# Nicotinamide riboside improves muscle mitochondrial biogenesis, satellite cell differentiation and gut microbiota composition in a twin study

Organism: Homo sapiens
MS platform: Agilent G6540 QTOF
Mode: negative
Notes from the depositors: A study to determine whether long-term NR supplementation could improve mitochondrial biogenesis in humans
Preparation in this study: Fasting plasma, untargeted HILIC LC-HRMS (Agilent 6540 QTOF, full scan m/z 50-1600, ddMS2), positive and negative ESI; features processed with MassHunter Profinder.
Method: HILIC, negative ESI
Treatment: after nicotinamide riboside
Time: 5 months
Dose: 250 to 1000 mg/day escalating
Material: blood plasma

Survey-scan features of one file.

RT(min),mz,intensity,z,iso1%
3.38,558.490,1.0e3,-,-
3.38,516.994,1.0e3,-,-
3.38,493.000,9.7e2,-,-
3.38,490.997,9.3e2,-,-
3.38,793.006,8.6e2,-,-
3.38,641.000,8.6e2,-,-
3.38,701.004,8.5e2,-,-
3.38,630.423,8.3e2,-,-
3.38,436.992,8.3e2,-,-
3.38,526.999,8.1e2,-,-
3.38,368.990,8.0e2,-,-
3.38,660.998,7.9e2,-,-
3.39,334.994,1.2e3,-,-
3.39,588.999,1.1e3,-,-
3.39,607.002,1.1e3,-,-
3.39,426.994,1.1e3,-,-
3.39,468.997,1.1e3,-,-
3.39,485.001,1.0e3,-,-
3.39,478.997,1.0e3,-,-
3.39,584.994,9.9e2,-,-
3.39,348.994,9.7e2,-,-
3.39,338.996,9.7e2,-,-
3.39,444.991,9.6e2,-,-
3.39,739.001,9.4e2,-,-
3.39,566.993,9.4e2,-,-
3.39,708.351,9.1e2,-,-
3.39,378.999,9.1e2,-,-
3.39,480.561,9.0e2,-,-
3.39,561.001,8.9e2,-,-
3.39,629.001,8.6e2,-,-
3.39,292.990,8.5e2,-,-
3.39,1000.083,8.4e2,-,-
3.39,587.000,8.2e2,-,-
3.39,943.003,7.9e2,-,-
3.40,434.994,1.2e3,-,-
3.40,244.989,1.2e3,-,-
3.40,340.999,1.1e3,-,-
3.40,488.995,1.1e3,-,-
3.40,743.009,1.0e3,-,-
3.40,462.999,9.9e2,-,-
3.40,556.491,9.8e2,-,-
3.40,408.991,9.7e2,-,-
3.40,162.839,9.4e2,-,-
3.40,570.997,9.4e2,-,-
3.40,296.997,9.3e2,-,-
3.40,506.988,8.9e2,-,-
3.40,729.002,8.5e2,-,-
3.40,424.996,8.4e2,-,-
3.40,412.997,8.4e2,-,-
3.40,682.999,7.9e2,-,-
3.40,993.009,7.8e2,-,-
3.40,274.994,7.7e2,-,-
3.41,505.001,1.2e3,-,-
3.41,318.989,1.2e3,-,-
3.41,432.995,1.2e3,-,-
3.41,1008.073,1.1e3,-,-
3.41,569.000,1.1e3,-,-
3.41,356.996,1.1e3,-,-
3.41,506.995,1.1e3,-,-
3.41,454.994,1.1e3,-,-
3.41,438.992,1.0e3,-,-
3.41,655.001,1.0e3,-,-
3.41,673.000,1.0e3,-,-
3.41,583.003,9.7e2,-,-
3.41,430.994,9.6e2,-,-
3.41,322.994,9.5e2,-,-
3.41,372.991,9.5e2,-,-
3.41,458.998,9.1e2,-,-
3.41,511.002,8.7e2,-,-
3.41,575.003,8.7e2,-,-
3.41,759.006,8.6e2,-,-
3.41,713.002,8.4e2,-,-
3.41,845.004,8.4e2,-,-
3.41,685.004,8.3e2,-,-
3.41,722.997,8.3e2,-,-
3.41,719.007,8.2e2,-,-
3.41,494.992,8.2e2,-,-
3.41,298.998,8.2e2,-,-
3.41,625.002,8.0e2,-,-
3.41,811.007,7.9e2,-,-
3.41,741.005,7.9e2,-,-
3.41,757.002,7.7e2,-,-
3.41,795.001,7.6e2,-,-
3.41,330.700,7.6e2,-,-
3.42,737.003,1.0e3,-,-
3.42,528.990,1.0e3,-,-
3.42,380.994,9.8e2,-,-
3.42,619.000,9.7e2,-,-
3.42,615.003,9.6e2,-,-
3.42,705.000,9.5e2,-,-
3.42,565.001,9.4e2,-,-
3.42,634.997,9.4e2,-,-
3.42,398.999,9.3e2,-,-
3.42,316.996,8.7e2,-,-
3.42,745.001,8.6e2,-,-
3.42,668.998,8.4e2,-,-
3.42,476.998,8.3e2,-,-
3.42,130.993,8.1e2,-,-
3.42,330.997,8.1e2,-,-
3.42,394.994,7.9e2,-,-
3.43,408.997,1.2e3,-,-
3.43,276.994,1.2e3,-,-
3.43,605.001,1.1e3,-,-
3.43,416.996,1.1e3,-,-
3.43,448.997,1.1e3,-,-
3.43,314.990,1.1e3,-,-
3.43,715.004,1.0e3,-,-
3.43,352.989,1.0e3,-,-
3.43,438.998,1.0e3,-,-
3.43,547.003,9.9e2,-,-
3.43,631.003,9.6e2,-,-
3.43,665.000,9.5e2,-,-
3.43,581.000,9.5e2,-,-
3.43,428.993,9.3e2,-,-
3.43,801.004,9.3e2,-,-
3.43,558.996,9.2e2,-,-
3.43,599.000,9.0e2,-,-
3.43,574.996,8.5e2,-,-
3.43,579.000,8.4e2,-,-
3.43,611.001,8.4e2,-,-
3.43,674.996,8.2e2,-,-
3.43,711.001,8.0e2,-,-
3.44,502.997,1.1e3,-,-
3.44,566.999,1.0e3,-,-
3.44,392.988,9.5e2,-,-
3.44,590.997,8.9e2,-,-
3.44,278.987,8.7e2,-,-
3.44,256.985,8.4e2,-,-
3.44,856.998,8.1e2,-,-
3.44,707.000,7.7e2,-,-
3.45,466.993,1.1e3,-,-
3.45,456.994,1.1e3,-,-
3.45,596.996,1.1e3,-,-
3.45,659.003,1.1e3,-,-
3.45,562.995,1.0e3,-,-
3.45,418.994,1.0e3,-,-
3.45,540.998,1.0e3,-,-
3.45,292.988,9.5e2,-,-
3.45,450.989,8.8e2,-,-
3.45,606.992,7.7e2,-,-
3.46,368.995,1.2e3,-,-
3.46,444.998,1.1e3,-,-
3.46,446.995,1.0e3,-,-
3.46,482.998,1.0e3,-,-
3.46,382.995,9.4e2,-,-
3.46,587.001,9.1e2,-,-
3.46,760.997,9.0e2,-,-
3.46,694.998,8.9e2,-,-
3.46,442.994,8.6e2,-,-
3.46,642.998,8.4e2,-,-
3.47,582.993,1.2e3,-,-
3.47,564.998,1.0e3,-,-
3.47,394.990,1.0e3,-,-
3.47,645.001,1.0e3,-,-
3.47,843.008,9.2e2,-,-
3.47,663.007,8.8e2,-,-
3.47,689.001,8.7e2,-,-
3.47,496.999,8.0e2,-,-
3.47,699.002,7.9e2,-,-
3.47,461.004,7.8e2,-,-
3.48,406.993,1.2e3,-,-
3.48,354.990,1.1e3,-,-
3.48,550.997,1.0e3,-,-
3.48,402.995,1.0e3,-,-
3.48,640.995,9.0e2,-,-
3.48,650.998,8.9e2,-,-
3.48,821.005,7.7e2,-,-
3.49,500.995,1.2e3,-,-
3.49,250.993,1.2e3,-,-
3.49,346.996,1.1e3,-,-
3.49,430.998,9.9e2,-,-
3.49,428.997,9.7e2,-,-
3.49,498.995,9.5e2,-,-
3.49,230.988,9.3e2,-,-
3.49,631.004,8.8e2,-,-
3.49,543.000,8.8e2,-,-
3.49,847.003,7.9e2,-,-
3.50,324.992,1.2e3,-,-
3.50,480.991,1.0e3,-,-
3.50,749.002,8.2e2,-,-
3.51,344.993,1.0e3,-,-
3.51,160.842,9.5e2,-,-
3.51,580.994,9.3e2,-,-
3.51,787.000,8.2e2,-,-
3.52,318.990,1.1e3,-,-
3.52,314.994,9.9e2,-,-
3.52,538.998,9.9e2,-,-
3.52,437.001,9.3e2,-,-
3.52,731.004,9.1e2,-,-
3.52,392.996,9.1e2,-,-
3.52,484.999,8.7e2,-,-
3.52,208.985,7.6e2,-,-
3.53,390.999,1.1e3,-,-
3.53,518.996,9.9e2,-,-
3.53,583.000,8.9e2,-,-
3.53,342.994,8.2e2,-,-
3.54,466.997,1.2e3,-,-
3.54,339.006,9.8e2,-,-
3.54,691.001,8.7e2,-,-
3.54,479.000,8.5e2,-,-
3.54,693.001,8.5e2,-,-
3.54,364.990,8.3e2,-,-
3.54,542.997,7.9e2,-,-
3.54,746.994,7.6e2,-,-
3.55,314.989,8.9e2,-,-
3.55,348.994,8.6e2,-,-
3.55,228.991,7.8e2,-,-
3.56,622.999,1.0e3,-,-
3.56,386.992,9.6e2,-,-
3.56,647.004,8.2e2,-,-
3.56,677.003,8.1e2,-,-
3.56,679.002,8.0e2,-,-
3.57,474.993,1.2e3,-,-
3.57,417.000,9.7e2,-,-
3.57,537.000,9.3e2,-,-
3.58,600.997,1.1e3,-,-
3.58,330.990,8.4e2,-,-
3.58,286.991,8.4e2,-,-
3.58,556.995,7.8e2,-,-
3.59,544.995,1.1e3,-,-
3.59,578.994,9.0e2,-,-
3.59,594.994,9.0e2,-,-
3.59,236.980,8.5e2,-,-
3.59,715.001,8.3e2,-,-
3.59,742.995,8.0e2,-,-
3.60,342.986,1.1e3,-,-
3.60,382.995,1.1e3,-,-
3.60,392.989,9.0e2,-,-
3.60,370.994,8.8e2,-,-
3.61,438.992,1.1e3,-,-
3.61,520.997,1.0e3,-,-
3.61,473.002,9.3e2,-,-
3.61,681.003,9.3e2,-,-
3.61,496.998,9.2e2,-,-
3.61,697.003,8.5e2,-,-
3.61,476.991,7.8e2,-,-
3.62,563.002,1.2e3,-,-
3.62,372.997,9.9e2,-,-
3.62,652.996,9.1e2,-,-
3.62,508.992,8.9e2,-,-
3.62,362.994,8.0e2,-,-
3.62,675.006,7.7e2,-,-
3.63,571.005,9.9e2,-,-
3.63,513.002,9.3e2,-,-
3.63,550.991,8.3e2,-,-
3.64,388.998,1.1e3,-,-
3.64,396.994,1.0e3,-,-
3.64,360.993,9.6e2,-,-
3.64,119.036,8.7e2,-,-
3.64,787.005,8.4e2,-,-
3.64,687.004,8.4e2,-,-
3.64,495.000,7.9e2,-,-
3.64,238.994,7.9e2,-,-
3.64,436.992,7.7e2,-,-
3.65,332.997,1.1e3,-,-
3.65,532.994,1.0e3,-,-
3.65,420.997,1.0e3,-,-
3.65,352.992,9.3e2,-,-
3.65,552.994,9.2e2,-,-
3.65,341.000,9.1e2,-,-
3.65,366.994,8.7e2,-,-
3.65,545.002,8.2e2,-,-
3.65,635.005,8.1e2,-,-
3.66,344.986,1.1e3,-,-
3.66,507.000,8.9e2,-,-
3.66,809.002,8.6e2,-,-
3.66,440.996,8.4e2,-,-
3.66,380.996,8.3e2,-,-
3.66,811.005,8.1e2,-,-
3.66,430.999,7.8e2,-,-
3.66,502.990,7.7e2,-,-
3.67,324.994,1.2e3,-,-
3.67,566.996,1.1e3,-,-
3.67,528.998,1.1e3,-,-
3.67,448.994,1.0e3,-,-
3.67,703.008,7.9e2,-,-
3.67,526.995,7.7e2,-,-
3.67,627.007,7.6e2,-,-
3.68,669.003,1.1e3,-,-
3.68,535.003,9.2e2,-,-
3.68,435.003,8.8e2,-,-
3.68,240.990,8.2e2,-,-
3.69,468.995,1.2e3,-,-
3.69,400.988,1.1e3,-,-
3.69,687.002,9.9e2,-,-
3.69,384.995,9.7e2,-,-
3.69,436.999,9.6e2,-,-
3.69,704.999,9.5e2,-,-
3.69,651.000,9.2e2,-,-
3.69,579.002,8.4e2,-,-
3.69,146.988,8.4e2,-,-
3.69,306.995,8.3e2,-,-
3.69,765.008,8.2e2,-,-
3.69,749.012,7.8e2,-,-
3.69,775.008,7.8e2,-,-
3.70,410.993,1.0e3,-,-
3.70,444.993,1.0e3,-,-
3.70,450.989,1.0e3,-,-
3.70,274.995,9.1e2,-,-
3.70,831.005,8.9e2,-,-
3.70,607.001,8.5e2,-,-
3.70,280.986,8.2e2,-,-
3.70,661.003,7.8e2,-,-
3.71,744.995,9.4e2,-,-
3.71,777.011,8.4e2,-,-
3.71,815.001,8.0e2,-,-
3.71,708.996,7.9e2,-,-
3.71,682.999,7.7e2,-,-
3.73,316.992,1.1e3,-,-
3.73,632.999,9.0e2,-,-
3.73,794.995,8.2e2,-,-
3.73,883.016,7.7e2,-,-
3.74,415.000,1.2e3,-,-
3.74,644.998,1.0e3,-,-
3.74,612.995,1.0e3,-,-
3.74,550.999,9.5e2,-,-
3.74,463.001,9.3e2,-,-
3.74,769.007,9.3e2,-,-
3.74,595.001,8.8e2,-,-
3.74,590.990,8.4e2,-,-
3.74,492.990,8.2e2,-,-
3.74,747.001,7.9e2,-,-
3.74,799.003,7.8e2,-,-
3.75,540.994,1.1e3,-,-
3.75,455.000,1.0e3,-,-
3.75,751.007,9.3e2,-,-
3.75,338.993,9.0e2,-,-
3.75,512.999,8.8e2,-,-
3.75,386.988,8.0e2,-,-
3.76,534.994,9.9e2,-,-
3.76,470.994,9.8e2,-,-
3.76,725.001,9.0e2,-,-
3.76,284.998,8.7e2,-,-
3.76,288.991,8.6e2,-,-
3.76,726.996,8.4e2,-,-
3.76,426.994,8.2e2,-,-
3.76,436.991,8.1e2,-,-
3.76,883.013,7.7e2,-,-
3.76,593.004,7.7e2,-,-
3.77,450.997,1.2e3,-,-
3.77,520.991,9.0e2,-,-
3.77,675.004,8.2e2,-,-
3.77,476.999,8.2e2,-,-
3.77,791.008,7.7e2,-,-
3.78,464.998,1.0e3,-,-
3.78,795.010,1.0e3,-,-
3.78,432.998,1.0e3,-,-
3.78,484.994,1.0e3,-,-
3.78,590.998,8.1e2,-,-
3.78,658.998,7.7e2,-,-
3.79,314.989,1.0e3,-,-
3.79,467.001,9.8e2,-,-
3.79,743.003,9.2e2,-,-
3.79,426.988,9.1e2,-,-
3.79,479.003,8.9e2,-,-
3.79,228.992,8.7e2,-,-
3.79,330.994,8.2e2,-,-
3.79,380.991,7.7e2,-,-
3.79,805.005,7.7e2,-,-
3.80,382.998,1.0e3,-,-
3.80,286.992,9.0e2,-,-
3.80,597.001,8.7e2,-,-
3.80,526.999,8.3e2,-,-
3.80,553.001,8.1e2,-,-
3.80,396.998,8.0e2,-,-
3.80,809.004,7.7e2,-,-
3.80,835.001,7.6e2,-,-
3.81,259.002,9.0e2,-,-
3.81,677.006,8.8e2,-,-
3.81,637.007,8.2e2,-,-
3.81,825.003,7.9e2,-,-
3.82,412.994,1.1e3,-,-
3.82,392.989,1.1e3,-,-
3.82,510.999,9.6e2,-,-
3.82,378.993,9.1e2,-,-
3.82,118.993,8.6e2,-,-
3.82,863.005,7.9e2,-,-
3.83,692.994,9.0e2,-,-
3.83,442.999,8.8e2,-,-
3.83,749.000,8.3e2,-,-
3.84,440.995,1.1e3,-,-
3.84,550.990,9.0e2,-,-
3.84,655.003,8.5e2,-,-
3.84,631.006,8.2e2,-,-
3.84,695.002,8.1e2,-,-
3.84,449.002,7.7e2,-,-
3.85,452.997,1.2e3,-,-
3.85,312.992,1.0e3,-,-
3.85,416.996,9.6e2,-,-
3.85,582.996,9.2e2,-,-
3.85,803.006,7.9e2,-,-
3.85,629.001,7.8e2,-,-
3.86,418.991,9.7e2,-,-
3.86,346.994,9.1e2,-,-
3.86,544.989,8.0e2,-,-
3.87,568.995,1.0e3,-,-
3.87,482.992,9.5e2,-,-
3.87,460.998,8.6e2,-,-
3.87,611.004,8.4e2,-,-
3.87,240.991,8.2e2,-,-
